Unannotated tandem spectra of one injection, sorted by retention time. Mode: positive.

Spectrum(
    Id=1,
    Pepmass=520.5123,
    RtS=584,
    ions=[(218.9168,14),(252.2720,15),(258.1626,8),(264.2678,100),(265.2693,9),(268.2665,9),(282.2826,11),(284.3076,11),(298.3472,9),(300.0367,8),(305.0890,10),(517.3716,9),(518.3518,10),(520.5066,76)]
)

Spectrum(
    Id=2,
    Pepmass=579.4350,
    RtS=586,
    ions=[(87.9775,14),(90.9781,16),(227.1948,15),(252.8811,15),(298.3653,16),(301.2154,20),(323.1968,87),(324.1875,17),(340.9604,15),(394.9183,15),(436.3925,13),(575.3929,14),(576.4509,16),(579.4362,100)]
)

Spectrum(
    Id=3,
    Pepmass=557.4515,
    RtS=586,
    ions=[(81.0302,17),(111.1151,11),(123.1150,10),(168.0261,12),(206.1082,10),(255.0390,13),(263.2375,18),(279.2309,14),(351.0185,14),(460.8372,11),(553.1350,11),(554.8990,14),(555.4261,21),(557.4540,100)]
)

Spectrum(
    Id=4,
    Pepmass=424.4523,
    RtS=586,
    ions=[(90.9757,26),(134.0855,11),(158.9510,7),(191.0662,6),(218.0915,6),(234.0145,7),(254.2467,10),(256.0606,7),(319.1565,7),(332.3061,9),(357.0051,7),(383.0573,8),(422.4406,10),(424.4555,100)]
)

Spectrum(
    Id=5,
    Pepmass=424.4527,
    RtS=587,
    ions=[(90.9765,13),(157.1044,6),(184.8893,10),(200.2058,12),(224.0207,8),(226.9537,7),(259.0185,8),(277.0253,8),(297.3275,7),(323.1445,7),(356.1528,8),(378.0187,10),(383.0116,8),(424.4529,100)]
)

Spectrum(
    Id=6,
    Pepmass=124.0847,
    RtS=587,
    ions=[(83.0581,2),(107.0584,1),(124.0865,100)]
)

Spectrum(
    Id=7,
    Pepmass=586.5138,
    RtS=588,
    ions=[(135.1149,9),(301.2147,8),(352.8981,11),(445.2970,7),(517.0601,7),(568.1379,7),(582.8802,7),(583.2744,10),(583.3710,12),(583.4681,34),(584.4753,10),(584.8906,7),(585.0017,9),(586.5203,100)]
)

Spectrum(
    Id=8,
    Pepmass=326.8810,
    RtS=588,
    ions=[(90.9778,100),(119.0845,6),(132.0095,6),(158.9634,88),(158.9886,7),(189.0031,7),(190.9650,9),(193.0897,6),(197.1134,6),(198.9727,8),(202.8688,12),(265.1539,9),(268.2575,6),(310.3254,9)]
)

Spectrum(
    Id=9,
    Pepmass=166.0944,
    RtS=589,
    ions=[(84.0446,7),(108.0814,6),(123.8517,3),(124.0873,84),(125.0427,5),(125.0856,10),(125.1041,4),(126.0651,6),(148.0859,12),(166.0974,100)]
)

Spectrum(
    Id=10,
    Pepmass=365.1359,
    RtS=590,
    ions=[(81.0300,4),(90.9768,18),(137.0563,3),(158.9635,9),(165.1295,5),(219.1295,4),(226.9573,23),(250.1087,5),(293.1332,5),(297.0847,5),(331.2680,4),(347.1932,4),(363.2492,7),(365.1369,100)]
)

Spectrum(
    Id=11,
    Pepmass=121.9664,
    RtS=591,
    ions=[(82.0639,9),(92.9356,9),(121.9661,100)]
)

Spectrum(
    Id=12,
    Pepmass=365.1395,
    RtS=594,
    ions=[(156.9767,6),(158.9627,9),(184.8848,5),(193.0907,10),(197.0733,8),(219.1739,5),(222.0748,4),(226.9520,7),(263.9585,4),(299.0532,4),(305.1631,4),(307.1969,5),(340.9813,5),(365.1343,100)]
)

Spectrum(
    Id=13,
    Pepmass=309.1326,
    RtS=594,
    ions=[(94.9388,5),(140.9069,4),(169.0244,7),(175.1123,6),(206.1171,9),(209.0747,11),(237.1111,7),(241.1662,7),(243.1757,6),(250.1055,4),(251.1192,4),(253.1346,5),(307.1488,13),(309.1286,100)]
)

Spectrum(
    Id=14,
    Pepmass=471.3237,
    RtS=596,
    ions=[(128.0557,7),(158.9674,6),(191.0129,7),(200.9513,6),(339.0034,10),(355.8644,12),(403.0707,7),(430.3976,9),(444.2106,9),(467.3761,8),(468.2581,15),(469.3475,12),(469.4194,7),(471.3250,100)]
)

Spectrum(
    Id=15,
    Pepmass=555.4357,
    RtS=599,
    ions=[(87.9783,7),(158.9535,6),(273.1817,39),(274.1840,9),(275.2536,7),(327.2267,47),(499.3558,6),(551.6384,12),(552.6344,46),(553.2801,8),(553.3384,24),(553.4524,8),(553.8509,24),(555.4335,100)]
)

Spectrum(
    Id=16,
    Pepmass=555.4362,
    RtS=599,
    ions=[(132.9922,3),(216.9309,3),(273.1786,12),(274.1836,4),(290.1155,3),(327.2291,35),(328.2310,8),(551.6439,9),(552.6314,13),(553.3012,5),(553.3520,6),(553.6464,5),(553.8373,5),(555.4397,100)]
)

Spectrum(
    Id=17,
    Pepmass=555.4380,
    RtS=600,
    ions=[(158.9653,6),(273.1814,10),(301.2153,5),(327.2279,30),(328.2305,5),(551.6178,5),(552.5816,5),(552.6337,21),(553.2246,4),(553.3467,14),(553.4408,5),(553.6320,8),(553.8554,7),(555.4357,100)]
)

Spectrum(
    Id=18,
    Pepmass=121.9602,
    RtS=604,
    ions=[(80.9394,90),(98.9507,100)]
)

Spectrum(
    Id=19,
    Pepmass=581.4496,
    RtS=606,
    ions=[(263.2372,6),(282.2514,4),(301.2139,17),(302.2100,4),(303.2249,8),(325.2144,29),(325.3869,5),(326.2102,9),(513.0558,4),(560.5493,4),(578.6622,17),(579.3966,5),(579.6718,7),(581.4537,100)]
)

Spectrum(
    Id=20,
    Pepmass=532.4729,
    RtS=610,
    ions=[(97.0990,7),(133.0865,9),(133.1056,10),(193.1458,8),(210.0833,9),(226.9455,8),(226.9584,9),(231.0229,8),(263.2372,8),(514.4586,29),(529.3567,9),(530.3560,8),(530.4784,14),(532.4665,100)]
)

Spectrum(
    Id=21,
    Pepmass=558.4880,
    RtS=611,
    ions=[(184.0701,9),(203.1241,7),(226.9562,8),(248.2353,13),(302.3197,11),(311.1216,8),(315.7550,8),(487.3813,9),(513.2828,8),(540.4865,22),(541.4835,21),(555.5693,11),(556.4946,11),(558.4865,100)]
)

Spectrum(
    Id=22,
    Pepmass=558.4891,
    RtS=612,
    ions=[(175.1360,3),(193.0229,3),(227.9510,4),(291.1037,4),(357.0066,4),(372.3051,4),(401.1830,4),(416.3844,7),(537.5597,3),(540.4767,8),(541.4202,5),(541.4926,7),(556.0130,3),(558.4913,100)]
)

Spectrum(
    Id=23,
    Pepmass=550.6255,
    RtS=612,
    ions=[(235.0800,1),(296.3239,3),(298.3479,9),(299.3521,1),(302.7480,1),(314.9602,1),(358.3616,2),(415.1189,2),(531.1152,1),(531.3561,1),(548.4605,1),(548.6019,1),(548.9701,1),(550.6285,100)]
)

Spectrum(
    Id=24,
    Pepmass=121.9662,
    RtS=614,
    ions=[(103.9579,9),(121.9661,100)]
)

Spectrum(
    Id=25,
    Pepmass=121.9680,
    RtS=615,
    ions=[(121.0863,5),(121.9664,100),(122.0709,37),(122.0967,28)]
)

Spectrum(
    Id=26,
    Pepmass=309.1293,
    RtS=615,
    ions=[(81.0687,9),(85.1006,6),(121.0616,8),(137.0547,7),(172.0109,7),(210.1268,6),(218.0044,6),(218.1508,8),(236.1373,8),(237.1063,8),(265.1061,7),(307.1513,16),(307.2559,7),(309.1304,100)]
)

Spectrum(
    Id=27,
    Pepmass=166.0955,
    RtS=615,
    ions=[(84.0452,6),(124.0856,87),(125.0776,8),(148.0875,4),(149.0803,8),(166.0975,100)]
)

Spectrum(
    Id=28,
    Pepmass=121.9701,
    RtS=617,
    ions=[(121.0763,5),(121.9654,100),(122.0683,11),(122.0980,17)]
)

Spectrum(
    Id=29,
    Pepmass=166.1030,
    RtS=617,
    ions=[(124.0875,100),(125.0733,8),(125.0924,5),(148.0858,14)]
)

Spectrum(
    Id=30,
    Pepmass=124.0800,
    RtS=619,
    ions=[(83.0600,100),(107.0611,40)]
)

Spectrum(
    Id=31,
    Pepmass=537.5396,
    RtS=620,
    ions=[(123.0445,6),(200.9739,5),(281.2954,25),(282.2815,89),(283.2804,9),(299.3056,29),(304.9782,5),(353.1061,5),(412.3996,6),(439.2617,8),(479.2238,6),(535.3366,6),(535.5002,7),(537.5389,100)]
)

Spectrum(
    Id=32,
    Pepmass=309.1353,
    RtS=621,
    ions=[(121.1024,72),(149.1008,100),(161.1113,100),(265.0800,83),(306.8406,97),(307.0616,62),(307.1365,72),(307.1839,93)]
)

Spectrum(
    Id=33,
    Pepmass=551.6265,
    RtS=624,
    ions=[(102.0714,3),(123.0063,3),(124.0844,3),(296.3391,5),(298.3468,27),(319.1998,3),(371.7144,4),(403.0877,3),(416.9799,3),(423.2542,3),(541.7126,3),(546.4785,3),(549.3202,4),(551.6332,100)]
)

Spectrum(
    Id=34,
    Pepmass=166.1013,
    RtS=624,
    ions=[(107.0518,4),(123.0930,5),(124.0877,79),(125.0735,12),(131.0592,3),(149.0846,10),(166.0986,100)]
)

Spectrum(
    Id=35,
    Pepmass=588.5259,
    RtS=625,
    ions=[(171.0977,58),(195.9707,58),(214.9953,54),(259.2094,62),(333.0048,56),(369.0362,58),(382.0318,60),(385.1824,54),(508.5485,83),(517.1993,69),(563.3192,62),(585.4858,100),(585.5306,60),(586.5392,85)]
)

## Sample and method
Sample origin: Homo sapiens
Mass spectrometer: impact
Preparation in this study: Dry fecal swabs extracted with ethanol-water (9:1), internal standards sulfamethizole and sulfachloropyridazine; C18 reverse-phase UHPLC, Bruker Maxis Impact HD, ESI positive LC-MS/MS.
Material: feces
Time: day 18
Clinical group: healthy
Method: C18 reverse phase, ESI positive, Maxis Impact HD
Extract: ethanol-water (9:1)
Study: Malawi Legume Study
MassIVE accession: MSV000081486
